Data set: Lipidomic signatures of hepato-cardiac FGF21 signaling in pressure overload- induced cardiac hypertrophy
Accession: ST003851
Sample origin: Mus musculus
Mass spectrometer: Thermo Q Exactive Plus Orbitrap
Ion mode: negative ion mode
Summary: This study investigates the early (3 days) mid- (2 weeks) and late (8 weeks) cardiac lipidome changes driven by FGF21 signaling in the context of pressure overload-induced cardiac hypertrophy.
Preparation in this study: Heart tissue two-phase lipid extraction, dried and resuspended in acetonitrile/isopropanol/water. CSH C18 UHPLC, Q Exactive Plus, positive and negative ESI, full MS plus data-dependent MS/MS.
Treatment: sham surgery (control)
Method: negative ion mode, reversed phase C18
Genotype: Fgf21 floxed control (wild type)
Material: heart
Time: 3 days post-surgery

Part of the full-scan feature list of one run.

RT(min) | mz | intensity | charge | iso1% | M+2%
13.77 | 727.5854 | 7.9e4 | - | - | -
13.77 | 1189.7680 | 6.6e4 | - | - | -
13.78 | 907.6951 | 3.2e5 | 1 | 68 | 26
13.78 | 948.6726 | 7.4e4 | - | - | -
13.78 | 363.0094 | 6.2e4 | - | - | -
13.79 | 212.9974 | 8.8e4 | - | - | -
13.80 | 626.5487 | 6.8e4 | - | - | -
13.80 | 401.0425 | 6.8e4 | - | - | -
13.81 | 785.6448 | 2.6e5 | 1 | 60 | 16
13.81 | 220.8868 | 2.4e5 | - | - | -
13.81 | 651.0286 | 6.4e4 | - | - | -
13.81 | 236.9954 | 6.2e4 | - | - | -
13.83 | 862.6663 | 2.8e5 | 1 | 65 | 18
13.83 | 785.6578 | 2.1e5 | 1 | 61 | 20
13.83 | 782.6095 | 9.1e4 | - | - | -
13.83 | 479.0340 | 8.6e4 | - | - | -
13.83 | 838.6486 | 7.8e4 | - | - | -
13.83 | 917.6071 | 6.5e4 | - | - | -
13.83 | 1074.7545 | 6.4e4 | - | - | -
13.84 | 993.6079 | 2.7e5 | - | - | -
13.84 | 824.6200 | 2.0e5 | 1 | 58 | -
13.84 | 695.5048 | 1.7e5 | 1 | 48 | -
13.84 | 259.0012 | 1.6e5 | - | - | -
13.84 | 291.0076 | 1.5e5 | - | - | -
13.84 | 273.0171 | 1.2e5 | - | - | -
13.84 | 303.0076 | 8.4e4 | - | - | -
13.84 | 305.0034 | 7.4e4 | - | - | -
13.85 | 856.6241 | 2.5e5 | 1 | 53 | -
13.85 | 848.6391 | 1.3e5 | 1 | 53 | -
13.86 | 1024.7396 | 1.6e5 | 1 | 60 | -
13.86 | 720.5772 | 9.8e4 | - | - | -
13.87 | 874.6558 | 2.4e5 | 1 | 63 | -
13.87 | 487.0206 | 1.1e5 | - | - | -
13.88 | 751.5672 | 2.7e5 | 1 | 65 | 18
13.88 | 860.6183 | 2.2e5 | 1 | 48 | -
13.88 | 202.9389 | 1.9e5 | - | - | -
13.88 | 1050.7560 | 8.3e4 | 1 | 72 | -
13.88 | 527.0152 | 6.8e4 | - | - | -
13.90 | 220.8869 | 2.6e5 | - | - | -
13.90 | 1180.7965 | 1.4e5 | 1 | 66 | -
